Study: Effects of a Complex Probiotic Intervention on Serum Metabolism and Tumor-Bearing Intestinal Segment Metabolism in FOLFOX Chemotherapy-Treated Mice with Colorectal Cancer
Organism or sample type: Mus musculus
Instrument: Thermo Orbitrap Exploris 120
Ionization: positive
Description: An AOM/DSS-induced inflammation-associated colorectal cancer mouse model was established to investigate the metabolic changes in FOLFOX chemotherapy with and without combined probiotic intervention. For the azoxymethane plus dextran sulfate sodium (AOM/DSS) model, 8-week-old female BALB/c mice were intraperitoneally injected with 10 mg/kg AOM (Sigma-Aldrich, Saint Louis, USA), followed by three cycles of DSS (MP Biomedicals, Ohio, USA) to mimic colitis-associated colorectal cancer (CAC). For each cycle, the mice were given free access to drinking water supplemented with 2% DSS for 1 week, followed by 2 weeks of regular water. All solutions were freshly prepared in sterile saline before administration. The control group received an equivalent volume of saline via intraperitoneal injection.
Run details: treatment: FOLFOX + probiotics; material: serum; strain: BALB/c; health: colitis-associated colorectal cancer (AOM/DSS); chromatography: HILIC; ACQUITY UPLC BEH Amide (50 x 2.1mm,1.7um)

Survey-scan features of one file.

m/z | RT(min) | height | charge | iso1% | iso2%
134.060 | 0.25 | 1.1e7 | - | - | -
429.374 | 0.26 | 1.3e8 | - | - | -
663.455 | 0.26 | 4.1e7 | 1 | 45 | -
680.482 | 0.26 | 3.0e7 | - | - | -
736.545 | 0.26 | 1.9e7 | - | - | -
628.196 | 0.26 | 1.8e7 | - | - | -
944.771 | 0.26 | 1.4e7 | 1 | 63 | -
708.514 | 0.26 | 1.3e7 | 1 | 49 | -
968.772 | 0.26 | 1.1e7 | 1 | 68 | -
918.756 | 0.26 | 9.1e6 | 1 | 63 | -
554.177 | 0.26 | 8.8e6 | 1 | 55 | -
536.167 | 0.26 | 7.8e6 | - | - | -
531.275 | 0.26 | 7.5e6 | - | - | -
371.102 | 0.26 | 6.9e6 | - | - | -
610.186 | 0.26 | 6.2e6 | 1 | 45 | -
942.756 | 0.26 | 5.9e6 | 1 | 64 | -
648.522 | 0.26 | 5.9e6 | - | - | -
548.302 | 0.26 | 5.3e6 | - | - | -
992.771 | 0.26 | 4.8e6 | 1 | 74 | -
966.756 | 0.26 | 3.6e6 | 1 | 64 | -
338.343 | 0.27 | 2.3e8 | - | - | -
369.352 | 0.27 | 1.1e8 | 1 | 28 | 4
430.379 | 0.27 | 7.6e7 | 1 | 23 | 4
446.400 | 0.27 | 5.9e7 | 1 | 32 | -
636.558 | 0.27 | 4.7e7 | 1 | 43 | -
634.542 | 0.27 | 3.2e7 | 1 | 47 | -
658.542 | 0.27 | 3.2e7 | 1 | 45 | -
920.771 | 0.27 | 2.4e7 | 1 | 65 | -
74.097 | 0.27 | 2.2e7 | - | - | -
682.542 | 0.27 | 2.1e7 | 1 | 49 | -
660.557 | 0.27 | 1.9e7 | 1 | 45 | -
385.347 | 0.27 | 1.8e7 | - | - | -
684.557 | 0.27 | 1.7e7 | 1 | 47 | -
610.543 | 0.27 | 1.7e7 | - | - | -
714.620 | 0.27 | 1.6e7 | 1 | 53 | -
922.785 | 0.27 | 1.5e7 | 1 | 52 | 28
896.771 | 0.27 | 1.3e7 | 1 | 62 | -
946.785 | 0.27 | 1.2e7 | 1 | 62 | -
655.316 | 0.27 | 1.1e7 | 1 | 35 | -
898.786 | 0.27 | 1.1e7 | 1 | 49 | -
445.369 | 0.27 | 1.0e7 | 1 | 28 | -
872.771 | 0.27 | 9.9e6 | 1 | 54 | -
662.573 | 0.27 | 8.1e6 | 1 | 46 | -
654.334 | 0.27 | 7.4e6 | - | - | -
690.620 | 0.27 | 7.0e6 | - | - | -
894.756 | 0.27 | 6.8e6 | 1 | 61 | -
870.756 | 0.27 | 5.5e6 | 1 | 57 | -
339.290 | 0.27 | 4.7e6 | - | - | -
337.274 | 0.27 | 4.6e6 | - | - | -
672.344 | 0.27 | 4.6e6 | 1 | 39 | -
706.542 | 0.27 | 3.9e6 | - | - | -
282.280 | 0.28 | 4.4e7 | - | - | -
336.327 | 0.28 | 2.3e7 | - | - | -
280.264 | 0.28 | 1.5e7 | - | - | -
520.510 | 0.28 | 1.1e7 | - | - | -
228.196 | 0.28 | 7.3e6 | - | - | -
226.181 | 0.28 | 7.0e6 | - | - | -
244.191 | 0.28 | 3.7e6 | - | - | -
415.213 | 0.29 | 9.1e8 | 1 | 27 | -
432.239 | 0.29 | 2.8e8 | - | - | -
460.270 | 0.29 | 1.8e8 | - | - | -
760.584 | 0.32 | 5.2e8 | 1 | 39 | 10
84.621 | 0.32 | 8.3e6 | - | - | -
774.599 | 0.32 | 8.1e6 | - | - | -
758.687 | 0.32 | 4.4e6 | - | - | -
759.482 | 0.32 | 3.9e6 | - | - | -
759.645 | 0.32 | 3.8e6 | 1 | 70 | -
732.554 | 0.32 | 3.6e6 | 1 | 44 | -
786.506 | 0.32 | 3.2e6 | 1 | 52 | -
788.612 | 0.33 | 1.1e8 | 1 | 33 | 9
734.571 | 0.33 | 3.5e7 | 1 | 44 | 11
84.510 | 0.33 | 1.9e7 | - | - | -
814.628 | 0.33 | 9.6e6 | 1 | 40 | 15
746.607 | 0.33 | 5.5e6 | 1 | 36 | -
807.636 | 0.34 | 3.0e7 | 1 | 52 | -
805.623 | 0.34 | 1.4e7 | - | - | -
304.300 | 0.34 | 1.2e7 | 1 | 22 | -
796.527 | 0.34 | 8.7e6 | 1 | 48 | -
798.540 | 0.34 | 5.1e6 | 1 | 39 | 22
824.558 | 0.34 | 4.6e6 | 1 | 57 | 27
803.604 | 0.34 | 3.2e6 | 1 | 55 | -
703.576 | 0.35 | 6.3e7 | 1 | 42 | 28
813.684 | 0.35 | 1.4e7 | 1 | 50 | 17
811.668 | 0.35 | 1.2e7 | 1 | 56 | -
731.607 | 0.35 | 1.2e7 | 1 | 50 | 16
729.592 | 0.35 | 9.6e6 | 1 | 41 | -
701.560 | 0.35 | 6.3e6 | 1 | 44 | -
237.170 | 0.37 | 3.9e6 | 1 | 11 | -
74.096 | 0.38 | 1.8e7 | - | - | -
223.154 | 0.39 | 9.8e6 | 1 | 11 | -
281.196 | 0.39 | 5.2e6 | 1 | 11 | -
191.082 | 0.39 | 4.7e6 | - | - | -
169.076 | 0.39 | 3.8e6 | 1 | 13 | -
184.061 | 0.39 | 3.8e6 | - | - | -
137.071 | 0.39 | 3.2e6 | - | - | -
203.082 | 0.39 | 3.2e6 | - | - | -
319.227 | 0.40 | 2.2e7 | 1 | 21 | -
301.217 | 0.40 | 1.1e7 | 1 | 21 | -
343.227 | 0.40 | 9.7e6 | - | - | -
173.071 | 0.41 | 1.5e7 | 1 | 11 | -
303.232 | 0.41 | 1.4e7 | - | - | -
175.087 | 0.41 | 9.4e6 | 1 | 9 | -
327.232 | 0.41 | 6.5e6 | 1 | 32 | -
267.181 | 0.41 | 6.3e6 | - | - | -
171.138 | 0.41 | 4.0e6 | - | - | -
189.149 | 0.41 | 3.6e6 | - | - | -
158.060 | 0.41 | 3.1e6 | 1 | 10 | -
302.306 | 0.43 | 4.7e7 | - | - | -
288.290 | 0.43 | 4.4e7 | 1 | 19 | -
316.321 | 0.43 | 2.2e7 | - | - | -
192.160 | 0.43 | 1.3e7 | 1 | 9 | -
330.337 | 0.43 | 1.3e7 | - | - | -
209.139 | 0.43 | 7.6e6 | - | - | -
902.576 | 0.43 | 6.5e6 | 1 | 50 | 17
274.274 | 0.44 | 4.0e8 | 1 | 17 | -
318.301 | 0.44 | 3.1e8 | 1 | 20 | -
362.327 | 0.44 | 8.2e7 | 1 | 22 | -
74.096 | 0.44 | 2.4e7 | 1 | 5 | -
89.071 | 0.44 | 9.8e6 | - | - | -
802.621 | 0.44 | 7.3e6 | - | - | -
100.076 | 0.44 | 5.1e6 | - | - | -
78.175 | 0.44 | 3.3e6 | - | - | -
246.243 | 0.45 | 1.2e7 | - | - | -
805.624 | 0.45 | 9.2e6 | 1 | 49 | -
102.128 | 0.45 | 3.9e6 | 1 | 8 | -
700.573 | 0.46 | 3.0e7 | - | - | -
406.353 | 0.46 | 2.3e7 | 1 | 23 | -
807.638 | 0.46 | 1.8e7 | 1 | 50 | 26
195.123 | 0.46 | 1.8e7 | 1 | 9 | -
731.607 | 0.46 | 1.1e7 | 1 | 42 | 15
535.036 | 0.46 | 3.7e6 | - | - | -
785.654 | 0.46 | 3.3e6 | - | - | -
703.576 | 0.47 | 7.6e7 | 1 | 45 | 21
123.055 | 0.47 | 3.8e7 | 1 | 7 | -
127.080 | 0.47 | 3.1e7 | - | - | -
218.212 | 0.47 | 1.4e7 | 1 | 12 | -
813.685 | 0.47 | 1.3e7 | 1 | 49 | 17
811.669 | 0.47 | 1.1e7 | 1 | 49 | -
729.592 | 0.47 | 7.7e6 | 1 | 45 | -
701.560 | 0.47 | 7.4e6 | 1 | 40 | -
151.097 | 0.47 | 5.6e6 | 1 | 7 | -
239.149 | 0.47 | 3.9e6 | - | - | -
282.279 | 0.48 | 1.2e7 | 1 | 20 | -
300.290 | 0.48 | 1.1e7 | 1 | 19 | -
450.379 | 0.48 | 8.4e6 | 1 | 26 | -
283.175 | 0.48 | 5.5e6 | 1 | 16 | -
300.202 | 0.48 | 5.0e6 | 1 | 10 | -
262.238 | 0.48 | 4.5e6 | - | - | -
299.149 | 0.48 | 3.9e6 | 1 | 16 | -
290.269 | 0.49 | 4.9e6 | - | - | -
344.228 | 0.50 | 1.5e7 | 1 | 14 | -
327.202 | 0.50 | 5.3e6 | 1 | 18 | -
89.619 | 0.50 | 5.0e6 | - | - | -
494.406 | 0.50 | 4.0e6 | 1 | 30 | -
388.255 | 0.51 | 2.2e7 | 1 | 20 | 3
84.286 | 0.51 | 7.9e6 | - | - | -
92.733 | 0.51 | 4.2e6 | - | - | -
432.281 | 0.52 | 1.9e7 | 1 | 19 | 4
90.067 | 0.52 | 5.8e6 | - | - | -
84.398 | 0.52 | 3.7e6 | - | - | -
846.638 | 0.54 | 1.3e7 | 1 | 57 | -
87.401 | 0.54 | 7.1e6 | - | - | -
818.606 | 0.55 | 4.3e7 | 1 | 51 | -
854.570 | 0.55 | 2.4e7 | 1 | 55 | -
476.307 | 0.55 | 1.4e7 | 1 | 20 | -
848.655 | 0.55 | 1.1e7 | 1 | 54 | -
816.591 | 0.55 | 1.1e7 | 1 | 51 | -
822.636 | 0.55 | 9.6e6 | 1 | 56 | -
804.592 | 0.55 | 6.4e6 | - | - | -
878.570 | 0.55 | 5.2e6 | - | - | -
834.601 | 0.56 | 1.6e9 | 1 | 52 | 18
832.585 | 0.56 | 2.4e8 | 1 | 51 | -
92.734 | 0.56 | 6.9e7 | - | - | -
766.575 | 0.56 | 4.4e7 | 1 | 46 | 27
92.846 | 0.56 | 3.7e7 | - | - | -
89.619 | 0.56 | 3.7e7 | - | - | -
790.575 | 0.56 | 3.4e7 | 1 | 50 | -
794.606 | 0.56 | 2.3e7 | 1 | 48 | 29
792.590 | 0.56 | 2.0e7 | 1 | 52 | -
89.731 | 0.56 | 2.0e7 | - | - | -
838.628 | 0.56 | 1.9e7 | 1 | 36 | 15
856.582 | 0.56 | 1.5e7 | 1 | 57 | -
848.616 | 0.56 | 1.5e7 | 1 | 57 | -
872.556 | 0.56 | 1.3e7 | 1 | 52 | 19
860.616 | 0.56 | 1.1e7 | 1 | 55 | -
92.510 | 0.56 | 1.1e7 | - | - | -
776.559 | 0.56 | 1.1e7 | 1 | 53 | 27
92.957 | 0.56 | 1.0e7 | - | - | -
858.599 | 0.56 | 6.4e6 | 1 | 50 | -
520.334 | 0.56 | 6.0e6 | 1 | 27 | -
862.631 | 0.56 | 5.7e6 | 1 | 52 | -
810.601 | 0.57 | 1.1e9 | 1 | 51 | 17
820.585 | 0.57 | 5.7e7 | 1 | 50 | 18
90.067 | 0.57 | 4.5e7 | - | - | -
830.569 | 0.57 | 1.7e7 | 1 | 55 | -
86.953 | 0.57 | 1.6e7 | - | - | -
824.615 | 0.57 | 8.4e6 | 1 | 58 | 20
848.557 | 0.57 | 8.3e6 | 1 | 44 | 19
90.290 | 0.57 | 5.4e6 | - | - | -
752.558 | 0.57 | 4.2e6 | 1 | 50 | -
